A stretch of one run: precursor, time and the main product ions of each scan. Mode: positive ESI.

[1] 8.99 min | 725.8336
strong (>30%): 725.833
weak (<5%): 724.259 706.150 679.464 621.421 618.776 563.379 554.374 525.358 505.337 496.329 467.311 447.292 438.788 438.293

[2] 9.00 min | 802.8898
strong (>30%): 802.891
medium (5-30%): 525.356
weak (<5%): 554.883 554.377 496.839 467.305 186.126 157.105

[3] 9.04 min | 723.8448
strong (>30%): 679.459 621.424 554.884 525.348 505.337 496.331 467.312 448.294 447.294 438.287 409.269 389.252 380.246 371.234 322.206

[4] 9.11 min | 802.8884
strong (>30%): 802.889
weak (<5%): 679.460 554.369 496.327 467.814 467.309 409.270 380.251 322.208

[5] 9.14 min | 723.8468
strong (>30%): 721.047 679.466 583.389 563.373 542.761 525.349 505.332 496.332 467.806 467.304 447.292 438.794 438.288 409.267 389.253 380.245 351.225 157.103

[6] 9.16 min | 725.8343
strong (>30%): 725.835
weak (<5%): 679.459 621.413 563.379 554.876 525.349 505.352 496.835 496.338 467.305 447.292 439.294 438.289 409.265 389.251 320.869 157.123 117.092

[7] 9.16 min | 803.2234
strong (>30%): 803.223
weak (<5%): 783.827 737.503 679.464 583.393 554.372 505.340 496.832 467.312 438.290 409.777 409.265 389.253 380.249 313.202 233.179 215.148

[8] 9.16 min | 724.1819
strong (>30%): 721.655 706.148 679.448 621.407 525.852 525.342 521.774 496.334 467.311 438.792 438.290 409.271 389.249 371.245 351.227 291.213 186.123 117.092

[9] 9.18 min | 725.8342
strong (>30%): 725.832
weak (<5%): 706.490 679.463 621.417 583.389 525.353 505.340 496.829 496.331 467.814 467.309 447.288 438.285 409.268 389.249 380.744 380.249 186.125

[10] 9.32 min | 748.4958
strong (>30%): 726.169 725.835 725.501
medium (5-30%): 727.160 726.839 726.502 226.950
weak (<5%): 745.092 730.823 727.510 726.050 725.743

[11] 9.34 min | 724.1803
strong (>30%): 679.466 621.417 554.375 525.851 525.350 505.340 496.840 496.333 467.812 467.312 447.292 438.786 438.289 409.268 389.247 380.248 351.223 175.132

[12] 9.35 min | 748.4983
strong (>30%): 726.503 726.166 725.834 725.501
medium (5-30%): 745.105 726.838
weak (<5%): 745.512 745.310 745.172 744.875 727.174 725.723

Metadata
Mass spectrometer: impact
Run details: run type: blank; method: C18 reverse phase, positive ESI, Bruker Maxis Impact
Data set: SEED Grants - - Fecal
Repository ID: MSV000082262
